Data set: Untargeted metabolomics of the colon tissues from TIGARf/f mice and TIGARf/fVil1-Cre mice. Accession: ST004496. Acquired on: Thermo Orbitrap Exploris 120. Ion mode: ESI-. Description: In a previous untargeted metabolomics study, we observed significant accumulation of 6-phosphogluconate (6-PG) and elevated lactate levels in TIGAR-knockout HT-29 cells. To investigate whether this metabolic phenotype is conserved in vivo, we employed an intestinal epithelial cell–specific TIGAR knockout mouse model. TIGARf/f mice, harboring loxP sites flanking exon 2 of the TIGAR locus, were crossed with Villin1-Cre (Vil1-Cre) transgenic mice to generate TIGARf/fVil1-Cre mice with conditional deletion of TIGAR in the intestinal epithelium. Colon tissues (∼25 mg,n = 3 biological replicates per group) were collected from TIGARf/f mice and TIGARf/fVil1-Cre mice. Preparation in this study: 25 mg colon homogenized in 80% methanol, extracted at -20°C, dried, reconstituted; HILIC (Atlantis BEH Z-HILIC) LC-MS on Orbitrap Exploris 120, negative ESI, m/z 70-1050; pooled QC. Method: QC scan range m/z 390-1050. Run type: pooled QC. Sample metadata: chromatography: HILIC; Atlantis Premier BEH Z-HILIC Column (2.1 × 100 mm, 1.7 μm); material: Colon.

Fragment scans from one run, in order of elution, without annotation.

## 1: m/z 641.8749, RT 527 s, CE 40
203.0871: 1000
202.0788: 937
201.0717: 306
61.9885: 51
146.9657: 43
219.0829: 34
202.9777: 28
202.0534: 21

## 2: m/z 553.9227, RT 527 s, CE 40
203.0873: 1000
202.0788: 910
201.0717: 313
61.9884: 65
202.9783: 34

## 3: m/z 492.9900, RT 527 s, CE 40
203.0872: 1000
202.0788: 988
201.0719: 348
202.9778: 30
219.0818: 29
61.9887: 28
141.0173: 25

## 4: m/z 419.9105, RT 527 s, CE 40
203.0870: 1000
202.0788: 963
201.0711: 419
61.9886: 47
219.0827: 26
146.9673: 26
202.9782: 20

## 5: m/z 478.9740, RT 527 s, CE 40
203.0871: 1000
202.0788: 901
201.0717: 360
242.9856: 28
219.0815: 21
101.8770: 20
295.0888: 20

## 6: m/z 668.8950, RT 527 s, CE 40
203.0871: 1000
202.0788: 903
201.0717: 362
61.9886: 39
202.9772: 26
146.9663: 24

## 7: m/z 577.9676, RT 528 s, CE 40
203.0871: 1000
202.0788: 988
201.0714: 450
61.9882: 89
219.0828: 46
202.9772: 34
202.0527: 25
311.0004: 22
201.1087: 22
73.0452: 21

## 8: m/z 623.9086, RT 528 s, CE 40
202.0788: 1000
203.0869: 995
201.0715: 361
146.9664: 57
61.9884: 41
202.9781: 27
317.2414: 21

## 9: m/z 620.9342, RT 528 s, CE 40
203.0871: 1000
202.0788: 994
201.0719: 394
61.9886: 73
146.9662: 46
219.0813: 36
202.9781: 27

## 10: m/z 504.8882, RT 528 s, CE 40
203.0871: 1000
202.0788: 906
201.0716: 363
61.9885: 34
146.9656: 24

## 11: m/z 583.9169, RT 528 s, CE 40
203.0872: 1000
202.0788: 958
201.0714: 391
61.9885: 76
146.9664: 63
219.0817: 35
202.9775: 33
202.0561: 21

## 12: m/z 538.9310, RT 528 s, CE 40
203.0870: 1000
202.0788: 936
201.0715: 353
61.9885: 56
146.9662: 50

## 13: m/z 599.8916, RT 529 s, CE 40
203.0868: 1000
202.0788: 988
201.0714: 352
61.9885: 147
146.9655: 71
203.0530: 39
202.0277: 29
59.0632: 28
66.9179: 27
296.1143: 27
202.0583: 26
196.8447: 25

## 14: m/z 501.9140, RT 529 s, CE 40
203.0868: 1000
202.0788: 987
201.0718: 357
61.9884: 130
146.9664: 82
456.3600: 32
217.9606: 28
54.0780: 26

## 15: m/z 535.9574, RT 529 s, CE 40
203.0870: 1000
202.0788: 882
201.0714: 359
61.9884: 115

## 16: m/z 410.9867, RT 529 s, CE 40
203.0872: 1000
202.0788: 969
201.0714: 382
59.0138: 174
246.9814: 140
141.0174: 128
219.1668: 25

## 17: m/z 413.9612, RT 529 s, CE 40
203.0871: 1000
202.0788: 878
201.0715: 439
61.9884: 228
249.9568: 62
143.9914: 57
272.7803: 28

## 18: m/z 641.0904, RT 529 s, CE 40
203.0871: 1000
202.0788: 830
201.0717: 351
61.9885: 75
146.9659: 41
219.0839: 28
202.9794: 26

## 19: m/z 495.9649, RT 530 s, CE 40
202.0788: 1000
203.0871: 990
201.0712: 403
61.9882: 137
202.9777: 32
252.7877: 29
249.9545: 28
336.3668: 27

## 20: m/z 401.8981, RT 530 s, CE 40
203.0870: 1000
202.0788: 843
201.0719: 343
61.9885: 90
146.9658: 67
202.9776: 30
203.0514: 30
192.1776: 26
387.7374: 24

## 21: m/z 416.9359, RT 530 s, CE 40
202.0788: 1000
203.0871: 919
201.0715: 362
61.9884: 167
146.9661: 80
317.7826: 29
145.9683: 24

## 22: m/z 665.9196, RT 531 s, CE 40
202.0788: 1000
203.0874: 982
201.0713: 409
61.9886: 71
146.9668: 39
212.9521: 31
579.8958: 28

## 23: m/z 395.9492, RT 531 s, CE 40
202.0788: 1000
203.0869: 994
201.0720: 347
61.9884: 157
146.9659: 83
202.9768: 46
84.9870: 33
195.8083: 31
242.2649: 30
215.1017: 27
213.9513: 26

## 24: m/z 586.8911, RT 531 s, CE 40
203.0871: 1000
202.0788: 922
201.0715: 298
146.9661: 95
61.9885: 90
219.0841: 36
203.0520: 34
275.2279: 32

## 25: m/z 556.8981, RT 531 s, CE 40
203.0874: 1000
202.0788: 951
201.0716: 426
61.9888: 66
203.0506: 42
146.9663: 38
188.9397: 35
179.0987: 34
514.5977: 30
79.8973: 28
202.0577: 21

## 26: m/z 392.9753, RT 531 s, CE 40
203.0872: 1000
202.0788: 977
201.0714: 421
61.9886: 125
146.9664: 77
392.9782: 74
188.9395: 46
202.9771: 44
219.0839: 36
185.8925: 35
310.9379: 30
202.0580: 23

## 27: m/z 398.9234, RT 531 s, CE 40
203.0872: 1000
202.0788: 942
201.0721: 319
146.9664: 61
61.9885: 58
202.9777: 32
219.0827: 31

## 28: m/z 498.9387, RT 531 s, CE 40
203.0870: 1000
202.0788: 848
201.0712: 372
61.9883: 76
202.9773: 39
146.9658: 36

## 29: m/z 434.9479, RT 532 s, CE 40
203.0869: 1000
202.0788: 949
201.0715: 320
188.9393: 35
202.9781: 28
206.9501: 26
270.9444: 21

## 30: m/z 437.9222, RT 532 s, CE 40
203.0872: 1000
202.0788: 992
201.0716: 342
61.9884: 56
202.9780: 27
219.0833: 24

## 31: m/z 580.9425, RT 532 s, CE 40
203.0870: 1000
202.0788: 992
201.0719: 357
61.9885: 59
146.9666: 55
202.9786: 30
219.0820: 24
332.7343: 21

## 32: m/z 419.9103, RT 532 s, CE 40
203.0869: 1000
202.0788: 928
201.0715: 343
146.9665: 59
61.9885: 50
219.0817: 38

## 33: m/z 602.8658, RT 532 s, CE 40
203.0870: 1000
202.0788: 958
201.0718: 383
61.9885: 59
146.9662: 41
219.0819: 28
202.9777: 26

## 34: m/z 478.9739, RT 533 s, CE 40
203.0871: 1000
202.0788: 981
201.0715: 396
219.0807: 28
242.9865: 21
61.9885: 21

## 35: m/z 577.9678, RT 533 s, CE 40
203.0870: 1000
202.0788: 876
201.0717: 360
61.9884: 59
202.9780: 36

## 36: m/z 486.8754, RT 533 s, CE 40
203.0871: 1000
202.0788: 932
201.0714: 357
61.9885: 37
146.9662: 35
219.0819: 35
202.9775: 27
202.0577: 21

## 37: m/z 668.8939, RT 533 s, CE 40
203.0872: 1000
202.0788: 924
201.0717: 321
219.0823: 37
61.9885: 36
146.9662: 30
203.1226: 25

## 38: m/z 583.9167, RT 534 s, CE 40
202.0788: 1000
203.0871: 936
201.0717: 397
61.9883: 89
146.9662: 56
219.0829: 34
247.2588: 20

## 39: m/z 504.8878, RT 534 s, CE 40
203.0870: 1000
202.0788: 972
201.0712: 399
61.9884: 63
146.9662: 40
219.0829: 25
132.0551: 22

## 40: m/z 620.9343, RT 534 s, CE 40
203.0874: 1000
202.0788: 946
201.0720: 374
61.9885: 105
146.9667: 96
202.9777: 32
57.9717: 26
77.8851: 26
97.0001: 26

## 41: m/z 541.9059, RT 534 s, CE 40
202.0788: 1000
203.0869: 991
201.0716: 388
61.9885: 75
146.9658: 74
202.9767: 33
269.7449: 32
198.1429: 30
352.6898: 28
502.0703: 28
141.0911: 27
368.9686: 27

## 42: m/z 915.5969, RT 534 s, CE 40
202.0788: 1000
203.0870: 908
201.0716: 269
61.9884: 73
132.8496: 32
854.1342: 27
616.0534: 26
719.7732: 25
258.3078: 24

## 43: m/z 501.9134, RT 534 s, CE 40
202.0788: 1000
203.0873: 973
201.0718: 438
61.9884: 119
146.9661: 87
202.0558: 67
150.1720: 31
146.1454: 30
461.9362: 28

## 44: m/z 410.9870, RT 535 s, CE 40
203.0872: 1000
202.0788: 1000
201.0714: 412
246.9820: 134
59.0140: 109
141.0174: 96
328.9862: 39
224.8221: 33
213.0340: 27

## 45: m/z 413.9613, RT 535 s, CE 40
203.0872: 1000
202.0788: 962
201.0721: 376
61.9884: 214
143.9921: 39
249.9561: 37
151.1097: 30
207.7943: 25

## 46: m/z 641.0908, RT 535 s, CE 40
202.0788: 1000
203.0871: 979
201.0717: 242
61.9884: 88
146.9663: 66
618.3204: 36
387.0254: 30
77.0376: 28
88.9499: 28
60.9119: 27

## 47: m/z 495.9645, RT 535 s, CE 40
202.0788: 1000
203.0871: 993
201.0721: 323
61.9885: 131
70.8929: 33
345.0231: 32
427.4202: 30
141.9458: 27

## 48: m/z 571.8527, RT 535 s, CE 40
203.0871: 1000
202.0788: 910
201.0716: 323
61.9882: 52
146.9662: 37
440.8501: 25

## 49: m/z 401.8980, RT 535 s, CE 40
202.0788: 1000
203.0873: 912
201.0712: 378
61.9885: 166
146.9661: 110
202.9765: 30
164.9183: 26
181.9932: 24

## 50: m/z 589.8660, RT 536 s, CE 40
203.0874: 1000
202.0788: 926
201.0719: 385
146.9667: 55
61.9886: 49
250.8250: 27
52.9237: 27

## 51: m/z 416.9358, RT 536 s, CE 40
202.0788: 1000
203.0872: 942
201.0717: 392
146.9665: 119
61.9885: 117
202.9783: 40
207.9354: 30
305.8360: 28
